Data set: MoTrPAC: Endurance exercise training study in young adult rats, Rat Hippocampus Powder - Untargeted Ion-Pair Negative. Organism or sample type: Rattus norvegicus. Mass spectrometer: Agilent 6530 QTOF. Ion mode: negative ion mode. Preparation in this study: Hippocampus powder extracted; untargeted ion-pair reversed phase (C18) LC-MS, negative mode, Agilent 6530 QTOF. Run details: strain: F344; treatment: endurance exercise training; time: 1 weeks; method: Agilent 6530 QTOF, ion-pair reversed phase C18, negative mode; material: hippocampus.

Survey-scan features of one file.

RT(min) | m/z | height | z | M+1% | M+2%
13.02 | 591.033 | 1.1e3 | - | - | -
13.02 | 653.035 | 1.1e3 | - | - | -
13.02 | 781.035 | 1.1e3 | - | - | -
13.04 | 551.032 | 1.8e3 | - | - | -
13.04 | 633.041 | 1.6e3 | - | - | -
13.04 | 717.046 | 1.6e3 | - | - | -
13.04 | 603.038 | 1.6e3 | - | - | -
13.04 | 599.030 | 1.2e3 | - | - | -
13.04 | 669.027 | 1.2e3 | - | - | -
13.04 | 729.035 | 1.2e3 | - | - | -
13.04 | 829.032 | 1.1e3 | - | - | -
13.04 | 573.041 | 1.0e3 | - | - | -
13.05 | 609.038 | 1.6e3 | - | - | -
13.05 | 634.034 | 1.3e3 | - | - | -
13.05 | 561.025 | 1.3e3 | - | - | -
13.05 | 827.045 | 1.2e3 | - | - | -
13.05 | 513.993 | 1.1e3 | - | - | -
13.05 | 567.027 | 1.0e3 | - | - | -
13.07 | 469.029 | 1.9e3 | - | - | -
13.07 | 689.029 | 1.5e3 | - | - | -
13.07 | 731.039 | 1.3e3 | - | - | -
13.07 | 835.030 | 1.1e3 | - | - | -
13.07 | 889.060 | 1.1e3 | - | - | -
13.07 | 589.042 | 1.1e3 | - | - | -
13.07 | 533.040 | 1.0e3 | - | - | -
13.07 | 646.022 | 9.9e2 | - | - | -
13.07 | 585.021 | 9.7e2 | - | - | -
13.09 | 791.037 | 1.7e3 | - | - | -
13.09 | 687.044 | 1.4e3 | 1 | 61 | -
13.09 | 655.046 | 1.4e3 | - | - | -
13.09 | 541.026 | 1.0e3 | - | - | -
13.09 | 553.027 | 1.0e3 | - | - | -
13.09 | 539.030 | 9.9e2 | - | - | -
13.09 | 549.026 | 9.9e2 | - | - | -
13.10 | 599.023 | 1.5e3 | - | - | -
13.10 | 739.032 | 1.4e3 | - | - | -
13.10 | 401.338 | 1.3e3 | - | - | -
13.10 | 667.038 | 1.2e3 | - | - | -
13.10 | 681.023 | 1.2e3 | - | - | -
13.10 | 591.017 | 1.2e3 | - | - | -
13.10 | 251.096 | 1.1e3 | - | - | -
13.10 | 718.022 | 1.0e3 | - | - | -
13.10 | 738.056 | 9.9e2 | - | - | -
13.12 | 785.044 | 1.6e3 | - | - | -
13.12 | 619.034 | 1.5e3 | - | - | -
13.12 | 843.056 | 1.0e3 | - | - | -
13.14 | 607.030 | 1.8e3 | 1 | 37 | -
13.14 | 703.027 | 1.7e3 | - | - | -
13.14 | 693.035 | 1.4e3 | - | - | -
13.15 | 356.172 | 3.4e3 | - | - | -
13.15 | 293.176 | 2.8e3 | - | - | -
13.15 | 631.040 | 1.6e3 | 1 | 42 | -
13.15 | 875.037 | 1.6e3 | - | - | -
13.15 | 839.042 | 1.6e3 | - | - | -
13.15 | 641.045 | 1.5e3 | - | - | -
13.15 | 511.019 | 1.3e3 | - | - | -
13.15 | 927.042 | 1.1e3 | - | - | -
13.17 | 378.154 | 2.8e3 | - | - | -
13.17 | 375.178 | 2.0e3 | - | - | -
13.17 | 725.039 | 1.8e3 | - | - | -
13.17 | 695.048 | 1.3e3 | - | - | -
13.17 | 591.035 | 1.3e3 | - | - | -
13.17 | 463.131 | 1.1e3 | - | - | -
13.17 | 626.034 | 9.7e2 | - | - | -
13.19 | 631.030 | 2.0e3 | - | - | -
13.19 | 809.031 | 1.8e3 | - | - | -
13.19 | 637.033 | 1.7e3 | - | - | -
13.19 | 557.011 | 1.4e3 | - | - | -
13.19 | 831.041 | 1.2e3 | - | - | -
13.20 | 627.033 | 2.2e3 | - | - | -
13.20 | 611.036 | 1.7e3 | 1 | 51 | 89
13.20 | 919.038 | 1.2e3 | - | - | -
13.20 | 596.012 | 1.1e3 | - | - | -
13.20 | 696.027 | 1.0e3 | - | - | -
13.20 | 457.182 | 9.9e2 | - | - | -
13.20 | 899.040 | 9.6e2 | - | - | -
13.22 | 587.026 | 1.7e3 | - | - | -
13.22 | 641.033 | 1.7e3 | - | - | -
13.22 | 699.046 | 1.5e3 | - | - | -
13.22 | 583.040 | 1.4e3 | - | - | -
13.22 | 907.045 | 1.2e3 | - | - | -
13.22 | 857.042 | 1.2e3 | - | - | -
13.22 | 829.041 | 1.2e3 | - | - | -
13.22 | 563.036 | 1.1e3 | - | - | -
13.22 | 985.013 | 1.1e3 | - | - | -
13.22 | 905.054 | 1.0e3 | - | - | -
13.22 | 712.031 | 1.0e3 | - | - | -
13.22 | 706.051 | 1.0e3 | - | - | -
13.24 | 687.033 | 1.7e3 | - | - | -
13.24 | 619.025 | 1.6e3 | - | - | -
13.24 | 827.036 | 1.5e3 | - | - | -
13.24 | 655.033 | 1.5e3 | - | - | -
13.24 | 847.054 | 1.4e3 | - | - | -
13.24 | 881.034 | 1.3e3 | - | - | -
13.24 | 779.034 | 1.2e3 | - | - | -
13.25 | 735.043 | 2.1e3 | - | - | -
13.25 | 753.035 | 1.6e3 | - | - | -
13.25 | 615.038 | 1.6e3 | - | - | -
13.25 | 581.024 | 1.4e3 | - | - | -
13.25 | 663.027 | 1.4e3 | 1 | 65 | -
13.25 | 573.027 | 1.3e3 | - | - | -
13.25 | 511.025 | 1.2e3 | - | - | -
13.25 | 635.052 | 1.2e3 | - | - | -
13.25 | 686.041 | 1.1e3 | - | - | -
13.25 | 911.047 | 1.1e3 | - | - | -
13.25 | 728.042 | 9.9e2 | - | - | -
13.27 | 633.034 | 1.9e3 | - | - | -
13.27 | 657.043 | 1.9e3 | - | - | -
13.27 | 675.040 | 1.8e3 | - | - | -
13.27 | 645.033 | 1.6e3 | - | - | -
13.27 | 623.034 | 1.5e3 | - | - | -
13.27 | 621.036 | 1.5e3 | - | - | -
13.27 | 595.024 | 1.2e3 | - | - | -
13.27 | 674.033 | 1.1e3 | - | - | -
13.27 | 754.055 | 9.9e2 | - | - | -
13.29 | 765.049 | 1.8e3 | - | - | -
13.29 | 897.040 | 1.7e3 | - | - | -
13.29 | 711.035 | 1.6e3 | - | - | -
13.29 | 678.003 | 1.3e3 | - | - | -
13.29 | 917.045 | 1.3e3 | - | - | -
13.29 | 913.049 | 1.2e3 | 1 | 45 | 85
13.29 | 553.022 | 1.2e3 | - | - | -
13.29 | 921.068 | 1.2e3 | - | - | -
13.29 | 736.029 | 9.9e2 | - | - | -
13.30 | 823.040 | 1.9e3 | - | - | -
13.30 | 651.036 | 1.7e3 | - | - | -
13.30 | 537.018 | 1.2e3 | - | - | -
13.30 | 632.027 | 1.1e3 | - | - | -
13.30 | 710.036 | 1.1e3 | - | - | -
13.30 | 652.030 | 1.0e3 | - | - | -
13.32 | 771.043 | 2.0e3 | 1 | 54 | -
13.32 | 643.033 | 2.0e3 | - | - | -
13.32 | 629.032 | 1.9e3 | 1 | 45 | -
13.32 | 877.045 | 1.7e3 | - | - | -
13.32 | 625.035 | 1.6e3 | - | - | -
13.32 | 667.032 | 1.5e3 | - | - | -
13.32 | 802.052 | 1.1e3 | - | - | -
13.32 | 929.048 | 1.1e3 | - | - | -
13.32 | 547.027 | 1.0e3 | - | - | -
13.34 | 777.038 | 2.1e3 | - | - | -
13.34 | 693.038 | 2.1e3 | - | - | -
13.34 | 783.056 | 2.0e3 | - | - | -
13.34 | 653.036 | 2.0e3 | - | - | -
13.34 | 112.986 | 1.7e3 | - | - | -
13.34 | 599.023 | 1.6e3 | - | - | -
13.34 | 915.060 | 1.5e3 | - | - | -
13.34 | 641.041 | 1.4e3 | - | - | -
13.34 | 636.015 | 1.4e3 | - | - | -
13.34 | 579.017 | 1.4e3 | - | - | -
13.34 | 712.045 | 1.1e3 | - | - | -
13.34 | 931.056 | 1.0e3 | - | - | -
13.35 | 789.041 | 2.5e3 | - | - | -
13.35 | 749.049 | 2.4e3 | - | - | -
13.35 | 781.041 | 2.1e3 | - | - | -
13.35 | 695.028 | 2.0e3 | - | - | -
13.35 | 827.053 | 2.0e3 | - | - | -
13.35 | 791.033 | 1.9e3 | - | - | -
13.35 | 667.044 | 1.8e3 | - | - | -
13.35 | 649.030 | 1.6e3 | - | - | -
13.35 | 885.041 | 1.4e3 | - | - | -
13.35 | 635.032 | 1.4e3 | - | - | -
13.35 | 652.043 | 1.3e3 | - | - | -
13.35 | 718.038 | 1.2e3 | - | - | -
13.35 | 563.019 | 1.2e3 | - | - | -
13.35 | 644.045 | 1.1e3 | - | - | -
13.35 | 575.016 | 1.1e3 | - | - | -
13.37 | 745.038 | 2.1e3 | - | - | -
13.37 | 759.049 | 2.0e3 | - | - | -
13.37 | 671.044 | 1.7e3 | - | - | -
13.37 | 855.042 | 1.7e3 | - | - | -
13.37 | 891.038 | 1.6e3 | - | - | -
13.37 | 595.033 | 1.5e3 | - | - | -
13.37 | 923.054 | 1.3e3 | - | - | -
13.37 | 688.036 | 1.3e3 | - | - | -
13.37 | 638.029 | 1.0e3 | - | - | -
13.37 | 928.078 | 9.8e2 | - | - | -
13.39 | 725.049 | 2.2e3 | - | - | -
13.39 | 633.039 | 2.0e3 | - | - | -
13.39 | 865.056 | 1.9e3 | - | - | -
13.39 | 927.058 | 1.6e3 | - | - | -
13.39 | 597.031 | 1.5e3 | - | - | -
13.39 | 684.033 | 1.4e3 | - | - | -
13.39 | 939.057 | 1.3e3 | - | - | -
13.39 | 788.051 | 1.0e3 | - | - | -
13.40 | 717.044 | 2.1e3 | - | - | -
13.40 | 665.040 | 1.9e3 | - | - | -
13.40 | 685.039 | 1.7e3 | - | - | -
13.40 | 663.034 | 1.7e3 | - | - | -
13.40 | 893.053 | 1.7e3 | 1 | 43 | -
13.40 | 641.031 | 1.6e3 | 1 | 63 | -
13.40 | 469.029 | 1.5e3 | - | - | -
13.40 | 825.042 | 1.5e3 | - | - | -
13.40 | 687.042 | 1.5e3 | - | - | -
13.40 | 808.043 | 1.4e3 | - | - | -
13.40 | 943.065 | 1.3e3 | - | - | -
13.40 | 794.043 | 1.1e3 | - | - | -
13.40 | 931.044 | 1.1e3 | - | - | -
13.40 | 774.045 | 1.1e3 | - | - | -
13.40 | 596.016 | 1.1e3 | - | - | -
13.40 | 828.057 | 1.1e3 | - | - | -
